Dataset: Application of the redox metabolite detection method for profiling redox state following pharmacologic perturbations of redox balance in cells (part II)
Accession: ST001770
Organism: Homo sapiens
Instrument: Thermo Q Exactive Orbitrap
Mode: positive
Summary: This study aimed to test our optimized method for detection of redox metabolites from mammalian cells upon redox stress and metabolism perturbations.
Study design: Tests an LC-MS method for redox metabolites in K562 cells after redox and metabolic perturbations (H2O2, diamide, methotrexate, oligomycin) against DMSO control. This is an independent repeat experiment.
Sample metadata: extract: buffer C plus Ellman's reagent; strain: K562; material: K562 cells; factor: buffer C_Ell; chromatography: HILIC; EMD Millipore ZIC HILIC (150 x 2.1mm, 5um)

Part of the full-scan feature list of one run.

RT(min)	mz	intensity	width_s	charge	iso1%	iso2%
12.14	225.015	1.7e5	15	-	-	-
12.14	723.929	1.3e5	9	-	-	-
12.14	340.018	1.3e5	17	-	-	-
12.14	637.915	1.2e5	11	-	-	-
12.14	723.785	1.0e5	7	-	-	-
12.14	414.005	9.7e4	163	-	-	-
12.14	213.094	9.6e4	35	-	-	-
12.14	540.933	7.3e4	17	-	-	-
12.14	724.216	7.2e4	11	-	-	-
12.14	190.034	6.8e4	17	-	-	-
12.14	257.932	6.5e4	11	-	-	-
12.14	177.113	5.5e4	72	-	-	-
12.14	532.384	5.4e4	26	-	-	-
12.14	172.097	5.3e4	79	-	-	-
12.14	252.063	5.2e4	9	-	-	-
12.14	240.905	5.0e4	11	-	-	-
12.14	213.015	4.9e4	11	-	-	-
12.18	386.060	5.3e5	13	-	-	-
12.18	193.034	3.3e5	13	-	-	-
12.18	846.950	2.8e5	15	-	-	-
12.18	139.002	2.4e5	13	-	-	-
12.18	175.023	2.2e5	9	-	-	-
12.18	127.039	2.2e5	17	-	-	-
12.18	147.029	2.0e5	11	-	-	-
12.18	264.071	2.0e5	13	-	-	-
12.18	417.969	1.8e5	17	-	-	-
12.18	212.085	1.7e5	33	-	-	-
12.18	240.142	1.5e5	196	-	-	-
12.18	129.018	1.5e5	13	-	-	-
12.18	617.822	1.4e5	9	-	-	-
12.18	378.958	1.2e5	13	-	-	-
12.18	234.185	1.2e5	228	-	-	-
12.18	207.005	1.1e5	15	-	-	-
12.18	705.938	1.0e5	9	-	-	-
12.18	152.056	9.3e4	26	-	-	-
12.18	111.008	7.3e4	9	-	-	-
12.18	384.077	6.8e4	11	-	-	-
12.18	400.243	6.3e4	89	-	-	-
12.18	862.917	6.2e4	13	-	-	-
12.18	193.133	5.9e4	81	-	-	-
12.18	261.242	5.0e4	44	-	-	-
12.22	824.970	3.5e5	13	1	17	-
12.22	868.932	1.2e5	15	-	-	-
12.22	364.202	1.0e5	20	-	-	-
12.22	320.061	1.0e5	9	-	-	-
12.22	400.969	8.5e4	22	-	-	-
12.22	340.062	6.0e4	17	-	-	-
12.22	131.053	5.8e4	22	-	-	-
12.22	399.346	5.4e4	39	-	-	-
12.22	282.221	5.3e4	78	-	-	-
12.22	698.970	4.9e4	9	-	-	-
12.22	310.310	4.8e4	41	-	-	-
12.25	238.092	3.7e5	15	-	-	-
12.25	702.980	2.4e5	15	-	-	-
12.25	482.934	2.3e5	15	-	-	-
12.25	680.997	2.0e5	15	-	-	-
12.25	256.030	1.4e5	17	-	-	-
12.25	297.056	8.4e4	17	-	-	-
12.25	448.363	7.9e4	76	-	-	-
12.25	100.112	7.1e4	98	-	-	-
12.25	416.985	6.6e4	30	-	-	-
12.25	230.990	6.5e4	13	-	-	-
12.25	212.080	5.2e4	11	-	-	-
12.29	724.962	1.0e5	15	-	-	-
12.29	372.065	5.1e4	15	-	-	-
12.29	504.916	4.8e4	9	-	-	-
12.32	265.179	5.1e4	63	-	-	-
12.36	710.220	8.4e5	43	-	-	-
12.36	709.790	7.3e5	54	1	7	-
12.36	277.198	6.4e5	534	-	-	-
12.36	828.088	4.5e5	50	-	-	-
12.36	606.084	4.5e5	15	1	23	-
12.36	621.067	2.4e5	35	-	-	-
12.36	845.965	1.3e5	17	-	-	-
12.36	628.065	7.3e4	17	-	-	-
12.40	710.076	1.1e6	41	-	-	-
12.40	709.933	1.0e6	43	-	-	-
12.40	621.318	6.2e5	35	-	-	-
12.40	621.443	6.0e5	30	-	-	-
12.40	621.192	5.0e5	35	-	-	-
12.40	505.973	4.6e5	22	-	-	-
12.40	505.960	4.2e5	22	-	-	-
12.40	709.647	3.2e5	39	1	44	-
12.40	621.819	1.9e5	35	-	-	-
12.40	823.986	1.5e5	15	-	-	-
12.40	618.323	1.2e5	9	-	-	-
12.40	257.153	8.3e4	22	-	-	-
12.40	151.112	6.1e4	146	-	-	-
12.40	169.122	5.5e4	61	-	-	-
12.40	163.108	5.3e4	24	-	-	-
12.40	967.957	5.3e4	11	-	-	-
12.40	625.920	4.8e4	22	-	-	-
12.40	867.946	4.7e4	17	-	-	-
12.43	710.363	5.2e5	52	-	-	-
12.43	521.937	1.4e5	22	-	-	-
12.43	112.050	9.5e4	22	-	-	-
12.43	404.024	8.0e4	26	-	-	-
12.47	185.128	2.1e5	24	-	-	-
12.47	616.081	2.0e5	15	-	-	-
12.47	191.139	1.8e5	20	-	-	-
